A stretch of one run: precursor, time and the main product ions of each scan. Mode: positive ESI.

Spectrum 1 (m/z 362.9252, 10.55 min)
219.1579:9 221.9382:9 224.8807:10 225.0522:33 225.0736:20 225.1769:8 225.9379:9 226.9481:100 227.0299:9 227.9488:16 236.8725:8 242.9446:9 253.8753:13 265.9258:8 266.8882:9 281.1402:8 304.1518:9 306.8569:9 312.9038:10 320.9347:10 329.1702:9 360.3136:10

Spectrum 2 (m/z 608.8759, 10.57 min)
200.9509:59 225.0542:30 226.9517:100 227.9567:16 242.9184:12 267.0953:10 267.1219:12 288.9211:14 302.9756:8 309.2784:12 311.2956:9 312.0326:10 336.9288:57 353.0323:10 379.0115:10 404.9100:31 407.0074:11 430.9183:13 444.9188:10 472.8940:32 472.9149:13 498.8988:12

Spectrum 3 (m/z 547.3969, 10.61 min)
211.0217:8 214.9249:5 216.9170:4 218.9505:4 225.0512:10 226.9519:30 258.9660:4 272.9452:5 288.9177:8 290.8671:7 305.1389:100 306.1398:27 307.0015:6 323.1491:29 324.1522:7 336.8009:5 336.8213:5 365.1494:4 387.9930:4 435.2799:4 471.0099:4 489.8129:6

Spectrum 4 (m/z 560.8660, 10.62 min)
216.9264:29 216.9404:10 220.9315:16 220.9473:15 225.0451:11 226.9504:57 226.9690:19 288.9221:100 288.9712:11 294.9512:9 327.0155:18 348.9521:10 355.9666:12 356.9060:13 356.9295:10 356.9497:10 361.0309:13 403.0685:11 422.8221:11 424.8913:11 427.0110:12 472.7766:10

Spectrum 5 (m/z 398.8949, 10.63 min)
194.9389:56 204.9669:35 206.9547:26 214.0797:27 217.0870:31 219.0809:29 226.9541:38 229.1476:27 236.9455:26 245.1423:30 257.0076:27 260.9195:29 262.9280:100 275.8649:29 313.0342:42 314.2429:27 327.0027:46 331.0364:26 351.2272:28 352.2291:35 365.2293:26 397.2213:31

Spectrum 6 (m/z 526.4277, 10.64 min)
198.9551:73 225.0618:16 225.9080:24 226.9528:100 226.9852:18 227.0529:14 236.9267:15 247.0443:16 254.9081:16 320.9539:26 322.8875:14 322.9456:21 323.8951:22 327.2036:86 327.2349:32 329.9733:14 334.9265:16 343.8701:21 389.9721:17 430.9088:24 449.8194:14 526.4341:25

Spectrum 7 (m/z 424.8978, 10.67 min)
198.9904:3 203.0741:12 220.9383:17 223.1325:3 226.8972:4 226.9504:6 239.1484:18 245.1184:100 245.1405:12 246.1188:7 247.1244:7 252.9207:3 263.1284:5 273.9461:3 288.9222:25 288.9506:6 289.9213:4 290.8897:5 324.3235:5 379.0043:3 415.9035:3 423.3265:5

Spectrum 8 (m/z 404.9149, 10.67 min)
195.1225:14 199.1200:11 200.9513:100 203.0272:15 203.0686:17 204.9556:10 220.9245:10 220.9359:9 255.9020:10 256.9536:9 262.8914:9 263.9946:10 267.8564:14 267.9255:13 268.8805:12 288.9166:9 305.0495:10 334.9164:13 335.8415:9 335.9032:10 339.0243:15 380.0928:9

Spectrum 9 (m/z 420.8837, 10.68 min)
195.1203:16 198.9494:29 200.9574:43 216.9217:100 218.9186:30 225.0503:27 226.9522:97 236.0580:16 239.1468:17 262.9237:15 289.9192:16 316.9188:14 320.9292:14 346.8857:15 352.9880:14 355.8959:15 359.7936:14 364.2616:14 385.1292:18 409.4353:14 419.2538:14 419.3384:19

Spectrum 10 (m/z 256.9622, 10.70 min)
194.9985:41 196.9611:100 197.0624:54 199.8746:31 209.0809:54 213.9834:56 215.0394:69 219.2576:33 220.1743:79 223.0617:49 223.1577:92 223.2194:31 224.1650:90 224.9449:74 226.2809:33 227.0253:54 230.9330:64 239.1539:54 239.1823:92 240.1017:56 240.1136:77 255.1605:67

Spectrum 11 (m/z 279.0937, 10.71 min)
199.0314:3 201.0461:25 201.0819:4 202.0471:6 203.0003:6 203.0732:10 205.0121:4 207.1265:3 210.9726:6 218.0308:3 219.0558:15 220.0562:3 220.9405:3 221.0133:3 235.2473:3 247.0924:3 249.1420:3 250.1789:6 250.1990:3 254.3030:4 256.1739:3 279.0941:100

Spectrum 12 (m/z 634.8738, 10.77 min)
222.2059:4 225.0526:13 226.9508:100 226.9734:9 242.9262:14 268.9048:4 293.0424:6 294.1492:4 294.8804:10 294.9211:6 354.8830:6 361.0224:7 361.0352:8 362.0344:6 362.9258:28 362.9694:6 366.9377:4 429.0153:4 430.9083:24 430.9413:9 498.9080:12 564.9906:5
